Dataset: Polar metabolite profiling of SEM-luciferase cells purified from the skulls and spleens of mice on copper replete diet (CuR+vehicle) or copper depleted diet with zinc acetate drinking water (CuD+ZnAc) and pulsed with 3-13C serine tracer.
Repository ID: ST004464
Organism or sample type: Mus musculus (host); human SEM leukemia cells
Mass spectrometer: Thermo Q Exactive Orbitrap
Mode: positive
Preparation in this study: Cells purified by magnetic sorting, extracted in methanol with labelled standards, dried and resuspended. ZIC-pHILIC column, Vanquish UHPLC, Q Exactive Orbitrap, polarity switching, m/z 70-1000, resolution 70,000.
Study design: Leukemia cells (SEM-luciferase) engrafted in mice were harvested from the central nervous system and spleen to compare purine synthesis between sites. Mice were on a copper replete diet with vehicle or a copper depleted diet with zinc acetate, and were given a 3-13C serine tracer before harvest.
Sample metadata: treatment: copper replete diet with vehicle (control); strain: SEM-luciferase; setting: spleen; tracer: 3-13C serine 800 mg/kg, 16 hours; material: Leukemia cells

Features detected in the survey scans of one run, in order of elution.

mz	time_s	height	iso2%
567.029	277	2.6e5	-
381.152	277	2.0e5	-
177.057	277	1.9e5	-
187.180	277	1.8e5	-
445.920	277	1.7e5	-
157.133	277	1.6e5	-
119.085	277	1.6e5	-
238.195	277	1.6e5	-
84.044	277	1.5e5	-
106.086	277	1.4e5	-
135.101	277	1.4e5	-
502.213	277	1.0e5	-
122.071	278	3.5e5	-
230.170	278	1.4e5	-
200.127	278	1.4e5	-
282.123	278	1.2e5	-
90.108	278	1.0e5	-
344.212	279	3.4e5	-
118.101	279	2.6e5	-
118.096	279	2.5e5	-
219.054	279	1.6e5	-
91.106	279	1.5e5	-
832.875	279	1.4e5	-
95.060	279	1.3e5	-
137.064	279	1.2e5	-
126.054	279	1.0e5	-
118.094	281	3.4e5	-
225.066	281	2.8e5	-
142.122	281	1.6e5	-
148.086	281	1.6e5	-
131.081	281	1.3e5	-
304.288	281	1.3e5	-
158.117	281	1.3e5	-
736.542	281	1.2e5	-
123.066	281	1.1e5	-
123.040	281	1.1e5	-
159.149	281	1.0e5	-
138.115	282	8.9e5	-
708.453	282	3.2e5	-
231.093	282	2.8e5	-
831.430	282	2.2e5	-
246.063	282	2.1e5	-
123.080	282	1.8e5	-
658.475	282	1.6e5	-
289.063	282	1.4e5	-
184.072	282	1.4e5	-
234.144	282	1.4e5	-
84.508	282	1.2e5	-
336.296	282	1.1e5	-
213.096	282	1.1e5	-
84.507	282	1.1e5	-
140.068	283	3.1e5	-
368.406	283	1.9e5	-
200.183	283	1.7e5	-
332.317	283	1.7e5	-
297.123	283	1.6e5	-
445.310	283	1.5e5	-
483.379	283	1.5e5	-
250.982	283	1.4e5	-
91.713	283	1.2e5	-
214.089	283	1.2e5	-
90.657	283	1.1e5	-
235.161	284	3.1e5	-
136.086	284	2.8e5	-
846.876	284	2.6e5	-
830.426	284	2.6e5	-
125.082	284	1.5e5	-
145.097	284	1.2e5	-
269.080	285	1.7e5	-
285.048	285	1.3e5	-
118.120	286	7.2e5	-
452.903	286	3.4e5	-
614.450	286	3.1e5	-
254.102	286	2.6e5	-
468.360	286	2.6e5	-
309.054	286	2.6e5	-
796.511	286	1.8e5	-
227.136	286	1.8e5	-
174.127	286	1.4e5	-
128.143	286	1.1e5	-
621.406	288	2.3e5	-
350.141	288	1.5e5	-
240.191	288	1.4e5	-
90.659	288	1.2e5	-
745.559	288	1.1e5	-
273.246	289	1.7e5	-
442.011	289	1.3e5	-
362.141	289	1.1e5	-
120.092	290	5.9e5	-
118.121	290	5.9e5	-
466.878	290	3.1e5	-
130.086	290	2.8e5	-
837.889	290	2.7e5	-
118.097	290	2.7e5	-
421.313	290	1.7e5	-
227.172	290	1.3e5	-
121.084	290	1.3e5	-
844.407	291	6.9e5	28
118.052	291	6.3e5	-
200.175	291	2.6e5	-
192.137	291	2.3e5	-
130.061	291	2.3e5	-
708.480	291	1.8e5	-
444.283	291	1.5e5	-
290.231	291	1.4e5	-
345.070	291	1.2e5	-
814.431	292	3.1e5	-
190.107	292	1.4e5	-
119.083	293	5.6e5	-
419.090	293	1.6e5	-
237.191	294	6.2e5	-
267.188	294	1.6e5	-
156.065	294	1.6e5	-
556.408	294	1.3e5	-
728.525	294	1.2e5	-
127.072	294	1.2e5	-
270.307	294	1.2e5	-
310.298	294	9.7e4	-
101.071	296	7.7e5	-
140.081	296	4.2e5	-
122.071	296	3.9e5	-
118.052	296	3.8e5	-
154.097	296	3.4e5	-
151.097	296	2.1e5	-
136.021	296	2.0e5	-
163.097	296	1.8e5	-
207.122	296	1.7e5	-
175.097	296	1.7e5	-
138.066	296	1.5e5	-
110.071	296	1.5e5	-
129.104	297	6.7e5	-
112.086	297	5.9e5	-
118.065	297	3.9e5	-
179.092	297	2.2e5	-
127.086	297	2.0e5	-
192.159	297	2.0e5	-
132.080	297	1.8e5	-
134.035	297	1.7e5	-
814.656	297	1.4e5	-
124.039	297	1.4e5	-
215.127	297	1.4e5	-
295.142	297	1.0e5	-
736.509	297	1.0e5	-
256.257	297	9.7e4	-
199.143	297	8.9e4	-
146.059	298	6.9e5	-
144.080	298	3.3e5	-
702.505	298	1.7e5	-
155.106	298	1.5e5	-
196.096	298	1.1e5	-
384.291	298	9.9e4	-
338.143	298	9.8e4	-
355.324	298	8.5e4	-
159.091	299	3.9e5	-
170.059	299	1.2e5	-
109.063	300	7.3e5	-
175.109	300	1.4e5	-
221.108	300	1.2e5	-
128.143	300	1.0e5	-
752.374	300	1.0e5	-
334.099	300	9.0e4	-
476.277	300	7.3e4	-
158.067	301	6.8e5	-
155.068	301	6.7e5	-
104.052	301	5.2e5	-
140.044	301	2.2e5	-
413.954	301	2.2e5	-
157.071	301	1.7e5	-
135.027	301	1.6e5	-
333.286	301	1.6e5	-
283.069	301	1.6e5	-
198.103	301	1.5e5	-
273.246	301	1.3e5	-
796.510	301	1.2e5	-
600.433	301	1.1e5	-
244.148	301	1.0e5	-
753.487	301	8.8e4	-
815.434	302	2.0e5	-
709.458	302	1.1e5	-
107.065	302	9.6e4	-
350.994	302	9.2e4	-
396.373	302	8.8e4	-
282.123	302	8.7e4	-
152.034	304	1.5e5	-
362.141	304	1.3e5	-
166.097	304	1.3e5	-
184.073	304	1.2e5	-
131.085	304	1.1e5	-
109.101	304	9.8e4	-
705.552	305	9.3e4	-
258.162	305	7.2e4	-
186.112	306	7.7e4	-
120.101	307	1.0e5	-
354.211	307	9.2e4	-
163.075	307	7.3e4	-
283.181	308	1.4e5	-
356.263	308	1.1e5	-
242.207	308	1.1e5	-
234.144	308	1.0e5	-
203.102	309	3.1e5	-
